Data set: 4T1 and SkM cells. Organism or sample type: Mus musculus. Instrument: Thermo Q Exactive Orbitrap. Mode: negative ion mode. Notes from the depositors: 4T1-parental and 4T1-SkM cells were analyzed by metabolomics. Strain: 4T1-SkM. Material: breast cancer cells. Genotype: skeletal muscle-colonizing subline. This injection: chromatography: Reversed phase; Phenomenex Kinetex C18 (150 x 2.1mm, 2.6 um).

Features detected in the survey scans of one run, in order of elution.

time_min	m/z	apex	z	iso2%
1.83	152.967	3.1e4	-	-
1.83	194.905	2.6e4	-	-
1.83	278.051	2.2e4	-	-
1.83	85.028	2.0e4	-	-
1.83	279.049	1.8e4	-	-
1.83	223.046	1.4e4	-	-
1.83	361.081	1.2e4	-	-
1.83	425.129	1.0e4	-	-
1.83	361.062	1.0e4	-	-
1.83	271.191	9.8e3	-	-
1.83	310.164	6.9e4	-	-
1.83	76.968	3.9e4	-	-
1.83	162.019	2.7e4	-	-
1.83	295.137	2.5e4	-	-
1.83	225.149	2.3e4	-	-
1.83	183.175	1.5e4	-	-
1.83	104.952	1.4e4	-	-
1.83	153.091	1.2e4	-	-
1.83	254.176	1.2e4	-	-
1.84	87.007	8.6e4	-	-
1.84	283.137	5.9e4	-	-
1.84	313.114	2.9e4	-	-
1.84	311.150	2.8e4	-	-
1.84	162.103	2.4e4	-	-
1.84	478.294	2.1e4	-	-
1.84	357.014	2.1e4	-	-
1.84	311.080	1.9e4	-	-
1.84	116.070	1.9e4	-	-
1.84	487.148	1.8e4	-	-
1.84	341.124	1.3e4	-	-
1.84	265.093	1.1e4	-	-
1.84	111.007	1.1e4	-	-
1.84	371.226	9.5e3	-	-
1.84	335.021	9.1e3	-	-
1.84	149.944	8.7e3	-	-
1.84	139.050	7.7e3	-	-
1.85	329.234	2.8e4	-	-
1.85	197.118	1.8e4	-	-
1.85	463.112	1.3e4	-	-
1.85	139.075	9.2e3	-	-
1.85	168.102	5.9e3	-	-
1.85	199.133	9.1e4	1	-
1.85	290.197	6.8e4	-	-
1.85	304.213	3.3e4	-	-
1.85	346.050	3.2e4	-	-
1.85	241.039	2.7e4	-	-
1.85	261.026	2.7e4	-	-
1.85	253.093	2.7e4	-	-
1.85	287.045	1.7e4	-	-
1.85	263.132	1.5e4	-	-
1.85	84.950	1.2e4	-	-
1.85	130.058	1.1e4	-	-
1.85	158.081	1.1e4	-	-
1.85	131.034	1.0e4	-	-
1.85	212.834	9.5e3	-	-
1.85	88.003	8.9e3	-	-
1.85	540.330	8.8e3	-	-
1.85	130.040	8.6e3	-	-
1.85	373.242	7.9e3	-	-
1.85	163.039	7.7e3	-	-
1.85	158.089	7.4e3	-	-
1.85	88.039	5.7e3	-	-
1.86	211.046	9.1e4	-	-
1.86	225.062	8.6e4	-	-
1.86	359.066	8.4e4	1	-
1.86	114.935	7.1e4	-	-
1.86	155.001	5.8e4	-	-
1.86	105.018	4.6e4	-	-
1.86	309.153	4.5e4	-	-
1.86	307.158	2.9e4	-	-
1.86	147.945	1.8e4	-	-
1.86	325.166	1.7e4	-	-
1.86	343.071	1.5e4	-	-
1.86	143.045	1.1e4	-	-
1.86	99.007	1.0e4	-	-
1.86	156.990	9.7e3	-	-
1.86	155.045	9.3e3	-	-
1.86	162.967	8.4e3	-	-
1.86	102.018	7.6e3	-	-
1.86	333.207	6.0e4	-	-
1.86	182.988	4.5e4	-	-
1.86	193.086	4.3e4	-	-
1.86	132.056	3.7e4	-	-
1.86	568.268	3.5e4	1	-
1.86	241.181	2.7e4	-	-
1.86	134.024	1.9e4	-	-
1.86	359.102	1.6e4	-	-
1.86	228.994	1.4e4	-	-
1.86	163.096	1.2e4	-	-
1.86	118.029	1.2e4	-	-
1.86	136.050	1.1e4	-	-
1.86	289.184	8.6e3	-	-
1.86	479.298	8.0e3	-	-
1.87	251.113	7.5e4	-	-
1.87	223.028	3.6e4	-	-
1.87	538.315	2.5e4	-	-
1.87	275.169	2.3e4	-	-
1.87	473.276	2.1e4	-	-
1.87	291.145	1.7e4	-	-
1.87	250.116	1.7e4	-	-
1.87	270.208	1.5e4	-	-
1.87	162.099	1.5e4	-	-
1.87	305.161	1.1e4	-	-
1.87	417.232	1.0e4	-	-
1.87	197.190	1.0e4	-	-
1.87	298.121	8.9e3	-	-
1.87	268.086	7.8e3	-	-
1.88	205.107	5.3e4	-	-
1.88	94.979	5.1e4	-	-
1.88	323.168	3.9e4	-	-
1.88	284.104	2.5e4	-	-
1.88	385.150	2.1e4	-	-
1.88	449.129	1.8e4	-	-
1.88	204.110	1.7e4	-	-
1.88	570.283	1.7e4	-	-
1.88	347.046	1.6e4	-	-
1.88	552.331	1.1e4	-	-
1.88	304.036	1.0e4	-	-
1.88	287.187	7.5e3	-	-
1.88	171.047	7.4e3	-	-
1.88	224.129	7.2e3	-	-
1.88	169.833	6.8e3	-	-
1.89	279.164	6.2e4	1	-
1.89	379.156	5.4e4	-	-
1.89	621.305	5.0e4	-	-
1.89	305.033	4.1e4	1	-
1.89	155.070	2.7e4	-	-
1.89	183.077	1.1e4	-	-
1.89	256.236	1.1e4	-	-
1.89	148.905	8.9e4	-	-
1.89	151.039	7.9e4	-	-
1.89	135.894	5.7e4	-	-
1.89	334.260	3.6e4	-	-
1.89	183.010	3.1e4	-	-
1.89	224.121	2.2e4	-	-
1.89	141.091	2.0e4	-	-
1.89	238.097	1.7e4	-	-
1.89	273.075	1.7e4	-	-
1.89	255.196	1.4e4	-	-
1.89	215.128	1.0e4	-	-
1.89	349.073	7.9e3	-	-
1.90	209.109	3.3e4	-	-
1.90	349.204	3.2e4	-	-
1.90	273.134	3.1e4	-	-
1.90	588.331	1.6e4	-	-
1.90	329.197	1.6e4	-	-
1.90	277.146	1.4e4	-	-
1.90	287.150	1.4e4	-	-
1.91	359.219	4.3e4	-	-
1.91	156.066	4.1e4	-	-
1.91	393.172	3.8e4	-	-
1.91	377.234	2.9e4	-	-
1.91	337.185	2.2e4	-	-
1.91	105.959	1.2e4	-	-
1.91	389.237	9.5e3	-	-
1.91	248.581	7.2e3	-	-
1.91	285.108	6.7e3	-	-
1.92	283.192	5.6e4	1	-
1.92	169.086	3.2e4	-	-
1.92	168.029	3.1e4	-	-
1.92	419.247	1.8e4	-	-
1.92	329.233	1.5e4	-	-
1.92	210.105	1.3e4	-	-
1.92	125.096	1.2e4	-	-
1.92	355.249	9.6e3	-	-
1.92	857.675	8.6e3	-	-
1.92	271.228	8.3e3	-	-
1.92	775.597	8.0e3	-	-
1.92	335.264	6.9e3	-	-
1.92	780.567	6.5e3	-	-
1.92	566.346	5.1e3	-	-
1.93	830.592	8.3e4	-	-
1.93	215.165	8.2e4	-	-
1.93	844.608	4.0e4	1	18
1.93	403.252	3.0e4	-	-
1.93	132.899	2.5e4	-	-
1.93	269.212	2.1e4	-	-
1.93	407.187	2.1e4	-	-
1.93	348.276	1.8e4	-	-
1.93	125.899	1.7e4	-	-
1.93	820.600	1.4e4	-	-
1.93	303.200	1.3e4	-	-
1.93	139.937	1.2e4	-	-
1.93	296.086	1.2e4	-	-
1.93	219.087	9.9e3	-	-
1.93	445.138	9.5e3	-	-
1.93	856.608	9.5e3	1	-
1.93	305.179	8.0e3	-	-
1.93	433.263	6.7e3	-	-
1.93	420.287	6.4e3	-	-
1.93	838.596	5.5e3	-	-
1.94	295.086	7.7e4	-	-
1.94	337.206	6.7e4	-	-
1.94	307.195	4.0e4	-	-
1.94	431.177	1.4e4	-	-
1.94	371.084	1.3e4	-	-
1.94	297.083	1.0e4	-	-
1.94	327.218	7.3e3	-	-
1.94	257.212	5.6e3	-	-
1.94	112.998	4.5e3	-	-
